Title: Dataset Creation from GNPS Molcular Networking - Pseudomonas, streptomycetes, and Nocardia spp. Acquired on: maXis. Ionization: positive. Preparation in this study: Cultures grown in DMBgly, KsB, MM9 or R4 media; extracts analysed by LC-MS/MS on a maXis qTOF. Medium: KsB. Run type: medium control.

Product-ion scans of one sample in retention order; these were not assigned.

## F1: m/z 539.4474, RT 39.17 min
- Main peaks, > 10 %: 539.4482 203.0717
- Other peaks, ≤ 10 %: 420.2644 373.2380 205.0681 204.0751 202.0641

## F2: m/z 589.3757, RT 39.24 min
- Main peaks, > 10 %: 589.3763 586.4538 423.1844 422.1910 421.1883 420.1808 320.1580 319.1548 238.9988 193.0134
- Other peaks, ≤ 10 %: 587.5441 587.4564 585.4493 542.4623 424.9477 424.1867 422.9505 371.2054 361.0025 359.0060 321.1602 304.9400 302.9434 270.9723 269.9628 268.9767 251.1809 250.1782 240.9963 240.1530 205.0116 143.0896 101.0714 85.1015 71.0855

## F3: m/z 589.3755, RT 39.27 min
- Main peaks, > 10 %: 589.3766 423.1858 422.1914 421.1884 420.1807 319.1548
- Other peaks, ≤ 10 %: 587.5410 587.4557 586.4532 424.9468 424.1861 422.9505 371.2058 361.0031 359.0059 347.2198 320.1582 302.9431 270.9709 269.9630 268.9783 250.1786 240.9967 240.1525 238.9990 205.0108 193.0141 143.0894 101.0711 85.1014 71.0855

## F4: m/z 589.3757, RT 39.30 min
- Main peaks, > 10 %: 589.3766 423.1855 422.1908 421.1884 420.1805 320.1579 319.1547
- Other peaks, ≤ 10 %: 587.5424 587.4565 587.4327 586.4526 424.1874 422.9493 372.2093 371.2064 359.0060 270.9724 268.9774 250.1783 240.9974 240.1535 238.9988 205.0116 193.0135 143.0894 101.0713 71.0856

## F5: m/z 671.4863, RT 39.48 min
- Main peaks, > 10 %: 669.5651 669.4016 612.4671 611.4655 605.4760 569.4507 568.4464 567.4394 555.4046 512.3815 511.3771 499.3407 483.3810 338.3419 258.1558 257.1519
- Other peaks, ≤ 10 %: 669.4935 613.4714 606.4776 570.4534 556.4064 553.4216 518.4648 517.4628 513.3848 500.3441 484.3864 405.2997 339.3469 321.3151 303.3060 243.0987 102.1275 101.0707 89.0600 88.0760

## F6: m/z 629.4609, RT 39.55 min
- Main peaks, > 10 %: 629.4622
- Other peaks, ≤ 10 %: 627.5461 627.4984 627.3751 626.5414 626.3762 309.2812 231.1947 230.2027 229.1994 101.0706

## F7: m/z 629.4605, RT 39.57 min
- Main peaks, > 10 %: 629.4620
- Other peaks, ≤ 10 %: 627.5496 627.4985 627.3740 626.5406 626.3807 231.1938 229.1998

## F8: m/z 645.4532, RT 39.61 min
- Main peaks, > 10 %: 645.4562 643.5143 478.2717 477.2682 427.2860 96.0443
- Other peaks, ≤ 10 %: 643.5992 643.5393 643.4804 642.5959 642.5391 641.5327 606.4834 605.4745 481.1924 480.2668 479.2672 479.0133 476.2622 449.2377 428.2889 405.2979 399.2551 383.3175 361.0039 359.0062 338.3430 327.0316 312.3270 309.2804 308.9196 302.9421 229.1979 133.0850 89.0596

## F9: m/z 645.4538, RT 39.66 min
- Main peaks, > 10 %: 645.4564 478.2712 477.2682 427.2858
- Other peaks, ≤ 10 %: 643.5342 643.5135 643.4797 642.5961 642.5345 641.5352 606.4776 605.4754 481.0075 479.2663 479.0134 476.2606 449.2368 428.2885 399.2558 384.3215 383.3160 383.2586 359.0048 338.3420 312.3278 311.2024 309.2791 229.1994 96.0444 89.0596

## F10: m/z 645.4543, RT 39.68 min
- Main peaks, > 10 %: 645.4568 478.2721 477.2687 427.2863
- Other peaks, ≤ 10 %: 643.5129 643.4849 642.5934 642.5366 641.5347 606.4818 605.4758 479.2678 479.0132 476.2597 449.2361 439.3801 429.2929 429.2838 428.2893 399.2545 383.3143 361.0025 359.0062 327.0336 309.2785 282.1988 229.2004 96.0450

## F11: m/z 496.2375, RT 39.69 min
- Main peaks, > 10 %: 493.4612 201.9619 199.9661
- Other peaks, ≤ 10 %: 496.2397 494.4647 200.9692

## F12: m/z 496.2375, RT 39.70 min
- Main peaks, > 10 %: 201.9621 200.9688 199.9659
- Other peaks, ≤ 10 %: 496.2369 494.4665 493.4612

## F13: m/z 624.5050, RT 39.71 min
- Main peaks, > 10 %: 230.2019 229.1989
- Other peaks, ≤ 10 %: 622.6488 231.1956

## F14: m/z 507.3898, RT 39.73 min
- Main peaks, > 10 %: 507.3918 289.2206 271.2094 264.2080 263.2045 245.1939 217.1628 71.0857
- Other peaks, ≤ 10 %: 505.4580 504.4568 434.3798 392.3307 366.3009 339.2035 296.2945 290.2236 273.2244 265.1997 247.1902 246.1966 244.1862 243.1775 227.1837 219.1571 218.1660 103.0217 97.1016 85.1014 83.0854 77.0051

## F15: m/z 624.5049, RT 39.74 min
- Main peaks, > 10 %: 230.2021 229.1989
- Other peaks, ≤ 10 %: 622.6497 231.1952

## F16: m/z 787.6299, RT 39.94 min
- Main peaks, > 10 %: 787.6284
- Other peaks, ≤ 10 %: 636.3211 634.3251 395.4085 394.4042 369.3930 368.3901 310.2838 309.2783 101.0711
